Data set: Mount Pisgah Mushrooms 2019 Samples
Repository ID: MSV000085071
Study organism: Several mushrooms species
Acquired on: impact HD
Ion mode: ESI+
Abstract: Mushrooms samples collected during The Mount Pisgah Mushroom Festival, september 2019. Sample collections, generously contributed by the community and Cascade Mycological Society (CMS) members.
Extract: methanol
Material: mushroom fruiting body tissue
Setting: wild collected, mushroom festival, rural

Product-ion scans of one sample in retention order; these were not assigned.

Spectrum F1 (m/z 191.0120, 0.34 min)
peakList <- data.frame(mz = c(84.0505, 84.0148, 174.0556, 126.0649, 72.0492, 130.0237, 128.0445, 144.0784, 94.0363, 130.0615),
  intensity = c(999, 384, 245, 243, 185, 104, 89, 78, 74, 67))

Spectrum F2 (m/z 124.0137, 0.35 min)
peakList <- data.frame(mz = c(80.0188, 124.0136, 78.0028, 96.0157, 79.0100, 81.0221, 106.0006, 121.9988, 109.0120, 97.0195),
  intensity = c(999, 841, 701, 253, 108, 54, 36, 29, 19, 17))

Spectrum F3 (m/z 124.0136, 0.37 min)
peakList <- data.frame(mz = c(80.0188, 78.0027, 124.0137, 96.0155, 81.0216, 79.0097, 106.0012, 105.0172, 95.0193, 77.0069),
  intensity = c(999, 485, 474, 208, 84, 66, 61, 35, 22, 20))

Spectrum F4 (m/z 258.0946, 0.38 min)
peakList <- data.frame(mz = c(124.0136, 124.9743, 104.0794, 86.0665, 184.0533, 130.0246, 84.0506, 132.0772, 84.0138, 112.0232),
  intensity = c(999, 827, 544, 500, 494, 487, 412, 165, 144, 139))

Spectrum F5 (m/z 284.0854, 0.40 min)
peakList <- data.frame(mz = c(152.0337, 86.0665, 135.0056, 132.0770, 153.0354, 153.0192, 110.0078, 136.0086),
  intensity = c(999, 161, 130, 130, 51, 33, 26, 10))

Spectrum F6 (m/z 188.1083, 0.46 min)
peakList <- data.frame(mz = c(142.0988, 100.0475, 86.0303, 82.0347, 124.0867, 70.0327, 143.1019, 86.0664, 72.0483, 122.0700),
  intensity = c(999, 361, 315, 164, 94, 82, 65, 61, 58, 58))

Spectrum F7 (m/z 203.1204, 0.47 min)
peakList <- data.frame(mz = c(86.0658, 158.0953, 98.0670, 69.0370, 84.9979, 112.0854, 142.0984, 87.0700, 84.0161, 114.0288),
  intensity = c(999, 377, 183, 170, 139, 115, 102, 98, 91, 77))

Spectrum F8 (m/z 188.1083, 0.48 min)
peakList <- data.frame(mz = c(142.0987, 100.0475, 86.0301, 82.0346, 124.0867, 143.1025, 70.0337, 84.0511, 72.0489, 80.0184),
  intensity = c(999, 390, 381, 187, 76, 75, 58, 58, 38, 36))

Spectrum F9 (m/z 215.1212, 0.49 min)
peakList <- data.frame(mz = c(116.0441, 72.0490, 70.0330, 154.0640, 109.0370, 155.0481, 81.0391, 84.9988, 117.0469, 169.1117),
  intensity = c(999, 711, 437, 156, 53, 53, 50, 45, 44, 38))

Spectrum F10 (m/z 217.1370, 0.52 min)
peakList <- data.frame(mz = c(72.0491, 116.0435, 86.0657, 70.0330, 132.0771, 98.0675, 117.0477, 118.0593, 128.0817, 154.0632),
  intensity = c(999, 597, 450, 396, 112, 59, 51, 48, 45, 44))

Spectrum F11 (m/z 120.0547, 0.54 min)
peakList <- data.frame(mz = c(103.0262, 77.0075, 91.0249, 105.0172, 95.0202, 120.0542, 104.0299, 102.0191, 118.0382, 92.0277),
  intensity = c(999, 675, 402, 370, 182, 156, 121, 82, 76, 61))

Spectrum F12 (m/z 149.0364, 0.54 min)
peakList <- data.frame(mz = c(103.0266, 77.0069, 105.0170, 79.0233, 95.0197, 93.0149, 91.0240, 102.0162, 119.0085, 84.0138),
  intensity = c(999, 354, 339, 236, 227, 153, 138, 126, 117, 95))

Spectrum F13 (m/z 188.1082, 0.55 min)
peakList <- data.frame(mz = c(142.0982, 82.0349, 86.0296, 100.0471, 98.9459, 84.0514, 156.0416, 127.0066, 98.0340, 80.0171),
  intensity = c(999, 380, 340, 338, 220, 145, 133, 98, 93, 90))

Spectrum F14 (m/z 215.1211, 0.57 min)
peakList <- data.frame(mz = c(116.0441, 72.0485, 70.0331, 86.0669, 100.0480, 154.0653, 172.0558, 128.0461, 145.0505, 169.1152),
  intensity = c(999, 446, 322, 134, 121, 75, 69, 55, 55, 50))

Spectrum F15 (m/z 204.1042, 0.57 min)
peakList <- data.frame(mz = c(158.0954, 98.0679, 102.0266, 86.0665, 88.0097, 116.0448, 142.0980, 84.0146, 84.9976, 128.0817),
  intensity = c(999, 237, 182, 169, 139, 87, 85, 58, 58, 51))

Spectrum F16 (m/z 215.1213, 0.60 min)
peakList <- data.frame(mz = c(116.0442, 72.0486, 70.0329, 86.0654, 100.0468, 172.0520, 145.0436, 117.0512, 151.0276, 130.0620),
  intensity = c(999, 408, 329, 109, 95, 93, 60, 46, 38, 38))

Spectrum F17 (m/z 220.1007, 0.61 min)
peakList <- data.frame(mz = c(124.0499, 97.9949, 90.0254, 142.0621, 95.0203, 202.0884, 184.0760, 86.0666, 69.9967, 96.0525),
  intensity = c(999, 519, 405, 324, 283, 275, 243, 238, 174, 158))

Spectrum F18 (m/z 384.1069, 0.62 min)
peakList <- data.frame(mz = c(252.0574, 162.0553, 234.0457, 188.0370, 192.0320, 136.0373, 206.0488, 253.0599, 220.1006, 384.1057),
  intensity = c(999, 232, 147, 134, 132, 124, 111, 110, 45, 34))

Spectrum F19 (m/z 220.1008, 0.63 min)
peakList <- data.frame(mz = c(120.0546, 124.0505, 97.9955, 90.0255, 184.0756, 142.0623, 103.0264, 202.0883, 86.0662, 95.0205),
  intensity = c(999, 840, 436, 352, 286, 279, 271, 232, 231, 228))

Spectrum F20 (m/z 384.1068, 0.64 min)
peakList <- data.frame(mz = c(252.0574, 162.0556, 192.0320, 234.0459, 136.0375, 188.0366, 206.0494, 253.0605, 384.1051, 148.0389),
  intensity = c(999, 224, 163, 158, 130, 116, 112, 104, 29, 21))

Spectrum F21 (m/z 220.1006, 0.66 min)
peakList <- data.frame(mz = c(124.0505, 120.0547, 97.9947, 90.0255, 142.0628, 95.0203, 202.0883, 184.0766, 86.0665, 69.9968),
  intensity = c(999, 666, 536, 390, 278, 265, 244, 236, 221, 159))

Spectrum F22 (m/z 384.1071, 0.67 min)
peakList <- data.frame(mz = c(252.0576, 162.0553, 234.0459, 192.0322, 188.0368, 136.0372, 206.0489, 253.0603, 384.1068, 163.0573),
  intensity = c(999, 207, 143, 133, 124, 113, 103, 94, 34, 22))

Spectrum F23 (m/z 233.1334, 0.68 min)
peakList <- data.frame(mz = c(84.9986, 120.0549, 86.0658, 74.0282, 173.0594, 103.0260, 144.0775, 86.0015, 132.0765, 84.0141),
  intensity = c(999, 286, 270, 266, 111, 102, 98, 84, 74, 52))

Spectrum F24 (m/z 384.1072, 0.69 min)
peakList <- data.frame(mz = c(252.0573, 162.0555, 234.0456, 136.0372, 192.0325, 188.0369, 253.0600, 206.0488, 384.1069, 148.0391),
  intensity = c(999, 214, 145, 137, 129, 127, 105, 96, 36, 22))

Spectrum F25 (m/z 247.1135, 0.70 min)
peakList <- data.frame(mz = c(141.0784, 86.0668, 109.9963, 113.0809, 166.0642, 132.0767, 88.0096, 156.0782, 201.1036, 124.0135),
  intensity = c(999, 899, 481, 425, 350, 333, 268, 228, 134, 113))

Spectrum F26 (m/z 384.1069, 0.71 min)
peakList <- data.frame(mz = c(252.0575, 162.0555, 234.0457, 192.0320, 188.0373, 136.0374, 206.0489, 253.0604, 163.0577, 384.1064),
  intensity = c(999, 251, 161, 154, 149, 149, 118, 107, 22, 21))

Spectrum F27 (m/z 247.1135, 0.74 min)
peakList <- data.frame(mz = c(86.0661, 141.0785, 113.0798, 109.9969, 88.0100, 132.0769, 166.0642, 156.0789, 201.1037, 97.9960),
  intensity = c(999, 951, 689, 589, 480, 456, 351, 295, 191, 149))

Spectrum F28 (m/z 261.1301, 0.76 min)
peakList <- data.frame(mz = c(84.0141, 86.0665, 132.0768, 197.1089, 102.0266, 84.0505, 84.9987, 129.0408, 187.0339, 243.1196),
  intensity = c(999, 549, 444, 332, 215, 111, 82, 64, 50, 49))

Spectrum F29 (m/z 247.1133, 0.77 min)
peakList <- data.frame(mz = c(141.0786, 86.0667, 113.0808, 88.0094, 132.0773, 109.9962, 166.0642, 156.0795, 201.1041, 124.0154),
  intensity = c(999, 955, 535, 440, 424, 360, 346, 264, 200, 173))

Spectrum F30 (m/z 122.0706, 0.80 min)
peakList <- data.frame(mz = c(105.0422, 77.0077, 103.0259, 79.0237, 105.0173, 95.0200, 106.0459, 104.0289, 78.0121, 106.0211),
  intensity = c(999, 785, 763, 492, 422, 158, 152, 103, 79, 43))

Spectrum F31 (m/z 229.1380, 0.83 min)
peakList <- data.frame(mz = c(86.0667, 84.9985, 116.0440, 70.0330, 69.0373, 173.0593, 227.1221, 117.0468, 144.0777, 98.0302),
  intensity = c(999, 748, 670, 420, 141, 59, 39, 39, 38, 38))

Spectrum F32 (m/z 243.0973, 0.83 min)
peakList <- data.frame(mz = c(199.0676, 243.0969, 156.0582, 200.0711, 154.0425, 172.0551, 182.0394, 157.0610, 155.0454, 225.0824),
  intensity = c(999, 431, 254, 111, 93, 74, 44, 24, 19, 14))

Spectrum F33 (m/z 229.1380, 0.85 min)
peakList <- data.frame(mz = c(116.0442, 86.0665, 70.0328, 84.9989, 69.0373, 127.0062, 117.0476, 72.0493, 154.0613, 121.0388),
  intensity = c(999, 983, 469, 209, 113, 38, 36, 33, 26, 24))

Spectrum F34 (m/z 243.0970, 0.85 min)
peakList <- data.frame(mz = c(199.0675, 243.0968, 156.0581, 154.0421, 200.0708, 172.0543, 182.0399, 157.0607, 155.0467, 225.0850),
  intensity = c(999, 380, 252, 104, 103, 75, 43, 27, 27, 12))

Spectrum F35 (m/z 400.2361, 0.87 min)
peakList <- data.frame(mz = c(297.1684, 95.0314, 356.2439, 279.1566, 236.0624, 139.0144, 298.1721, 338.2315, 204.0328, 116.0438),
  intensity = c(999, 429, 391, 335, 189, 147, 144, 127, 113, 102))

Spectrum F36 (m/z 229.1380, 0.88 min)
peakList <- data.frame(mz = c(116.0440, 86.0666, 70.0332, 72.0490, 121.0393, 69.0379, 117.0471, 84.9982, 71.0353, 127.0083),
  intensity = c(999, 782, 500, 143, 71, 55, 49, 46, 27, 24))

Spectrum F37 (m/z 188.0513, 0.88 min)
peakList <- data.frame(mz = c(118.0389, 143.0494, 139.0212, 170.0409, 115.0277, 144.0564, 146.0358, 91.0246, 142.0414, 117.0319),
  intensity = c(999, 745, 578, 465, 330, 269, 255, 240, 238, 194))

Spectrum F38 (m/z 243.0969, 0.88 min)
peakList <- data.frame(mz = c(199.0676, 243.0975, 156.0579, 154.0427, 172.0549, 200.0706, 182.0394, 84.0511, 157.0625, 201.0798),
  intensity = c(999, 451, 278, 119, 114, 112, 68, 45, 40, 37))

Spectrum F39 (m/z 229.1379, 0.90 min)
peakList <- data.frame(mz = c(116.0440, 86.0665, 70.0328, 72.0488, 69.0373, 121.0386, 117.0491, 84.0132, 154.0641, 144.0592),
  intensity = c(999, 940, 362, 310, 68, 47, 45, 37, 24, 23))

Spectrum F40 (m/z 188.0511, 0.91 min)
peakList <- data.frame(mz = c(118.0389, 143.0490, 146.0370, 142.0407, 144.0570, 115.0286, 117.0315, 91.0249, 170.0408, 139.0217),
  intensity = c(999, 819, 376, 309, 265, 242, 210, 141, 141, 130))

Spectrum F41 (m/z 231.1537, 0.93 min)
peakList <- data.frame(mz = c(86.0665, 116.0443, 72.0489, 70.0331, 138.0671, 69.0373, 132.0764, 87.0697, 117.0476, 144.0573),
  intensity = c(999, 868, 462, 256, 80, 67, 42, 37, 36, 34))

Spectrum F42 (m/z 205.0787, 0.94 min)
peakList <- data.frame(mz = c(118.0388, 146.0366, 144.0571, 143.0491, 132.0563, 142.0419, 159.0696, 170.0391, 115.0276, 130.0399),
  intensity = c(999, 875, 435, 397, 248, 209, 169, 152, 151, 130))

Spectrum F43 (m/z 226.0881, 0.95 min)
peakList <- data.frame(mz = c(116.0438, 86.0666, 224.1297, 124.0687, 70.0336, 123.0659, 84.0501, 84.0130, 109.0449, 223.1279),
  intensity = c(999, 627, 475, 377, 369, 202, 66, 57, 51, 50))

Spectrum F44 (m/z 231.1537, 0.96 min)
peakList <- data.frame(mz = c(86.0665, 116.0443, 70.0329, 72.0491, 138.0672, 69.0367, 117.0478, 87.0692, 71.0363, 110.0710),
  intensity = c(999, 677, 339, 210, 80, 54, 54, 40, 22, 20))

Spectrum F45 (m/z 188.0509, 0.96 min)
peakList <- data.frame(mz = c(118.0387, 143.0492, 115.0282, 146.0360, 91.0248, 142.0419, 144.0569, 98.9470, 117.0314, 170.0389),
  intensity = c(999, 787, 351, 287, 250, 184, 161, 129, 128, 106))

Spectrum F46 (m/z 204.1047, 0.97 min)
peakList <- data.frame(mz = c(118.0387, 146.0363, 143.0494, 144.0558, 115.0273, 132.0562, 170.0385, 142.0417, 86.0297, 117.0303),
  intensity = c(999, 991, 434, 337, 251, 233, 200, 195, 184, 182))

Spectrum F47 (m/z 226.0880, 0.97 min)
peakList <- data.frame(mz = c(116.0444, 86.0664, 70.0328, 124.0692, 224.1307, 186.0657, 150.0074, 123.0662, 167.0417, 138.0648),
  intensity = c(999, 275, 180, 158, 129, 62, 51, 49, 44, 44))

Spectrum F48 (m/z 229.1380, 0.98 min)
peakList <- data.frame(mz = c(116.0440, 86.0667, 70.0331, 138.0667, 72.0492, 71.0363, 117.0466, 196.0892, 69.0387, 87.0699),
  intensity = c(999, 556, 333, 78, 35, 26, 26, 24, 22, 20))

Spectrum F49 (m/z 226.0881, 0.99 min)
peakList <- data.frame(mz = c(116.0444, 86.0665, 70.0333, 124.0709, 123.0630, 117.0468, 226.0898, 160.9993, 153.1161, 224.1343),
  intensity = c(999, 388, 319, 51, 48, 47, 46, 43, 41, 37))

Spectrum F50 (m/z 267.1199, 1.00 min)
peakList <- data.frame(mz = c(120.0546, 136.0376, 74.0288, 166.0646, 121.0585, 103.0254, 225.0997, 98.9469, 149.0358, 158.0739),
  intensity = c(999, 499, 182, 175, 101, 84, 69, 49, 47, 45))

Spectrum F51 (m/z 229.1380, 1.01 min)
peakList <- data.frame(mz = c(116.0441, 86.0666, 70.0331, 117.0466, 138.0657, 71.0365, 87.0688, 196.0863, 72.0497, 110.0693),
  intensity = c(999, 482, 341, 60, 54, 36, 33, 20, 18, 15))

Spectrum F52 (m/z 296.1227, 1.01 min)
peakList <- data.frame(mz = c(164.0712, 136.0373, 120.0550, 165.0746, 166.0640, 162.0334, 84.0142, 86.0657, 102.0281, 137.0371),
  intensity = c(999, 228, 150, 65, 44, 36, 33, 27, 15, 13))

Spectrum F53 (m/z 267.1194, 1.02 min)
peakList <- data.frame(mz = c(120.0542, 136.0372, 166.0638, 74.0293, 225.0980, 105.0416, 103.0260, 137.0404, 98.9452, 131.0226),
  intensity = c(999, 380, 124, 109, 98, 73, 62, 54, 52, 48))

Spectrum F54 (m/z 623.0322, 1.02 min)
peakList <- data.frame(mz = c(623.0329, 540.0037, 477.9859, 558.0155, 393.9633, 475.9872, 455.9821, 413.9687, 415.9655, 541.0081),
  intensity = c(999, 836, 287, 234, 166, 162, 139, 124, 101, 99))

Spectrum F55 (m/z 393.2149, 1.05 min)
peakList <- data.frame(mz = c(230.1215, 309.1678, 212.1089, 307.1516, 164.0851, 355.1786, 357.1905, 231.1271, 86.0662, 196.1154),
  intensity = c(999, 385, 229, 214, 190, 156, 122, 92, 91, 89))

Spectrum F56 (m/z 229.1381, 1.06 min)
peakList <- data.frame(mz = c(116.0442, 86.0665, 70.0328, 196.0885, 127.0072, 117.0479, 72.0498, 98.0327, 84.0496, 71.0392),
  intensity = c(999, 450, 394, 61, 57, 39, 27, 20, 18, 18))

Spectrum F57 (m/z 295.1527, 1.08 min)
peakList <- data.frame(mz = c(120.0548, 166.0643, 86.0666, 136.0394, 84.0140, 165.0328, 231.0953, 164.0703, 110.0454, 102.0260),
  intensity = c(999, 271, 238, 210, 154, 95, 77, 77, 66, 44))

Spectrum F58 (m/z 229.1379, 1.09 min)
peakList <- data.frame(mz = c(116.0443, 86.0665, 70.0328, 72.0496, 117.0475, 127.0043, 196.0868, 138.0665, 105.0433, 197.0895),
  intensity = c(999, 387, 368, 105, 58, 34, 25, 21, 14, 14))

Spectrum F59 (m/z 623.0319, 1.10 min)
peakList <- data.frame(mz = c(623.0312, 540.0034, 477.9839, 558.0142, 475.9891, 455.9814, 393.9630, 413.9698, 415.9648, 541.0074),
  intensity = c(999, 875, 319, 284, 197, 166, 145, 125, 119, 93))

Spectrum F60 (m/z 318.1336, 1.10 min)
peakList <- data.frame(mz = c(144.0571, 171.0708, 156.0573, 154.0421, 182.0385, 145.0589, 170.0387, 130.0259, 157.0398, 143.0475),
  intensity = c(999, 217, 111, 100, 80, 71, 59, 47, 44, 24))
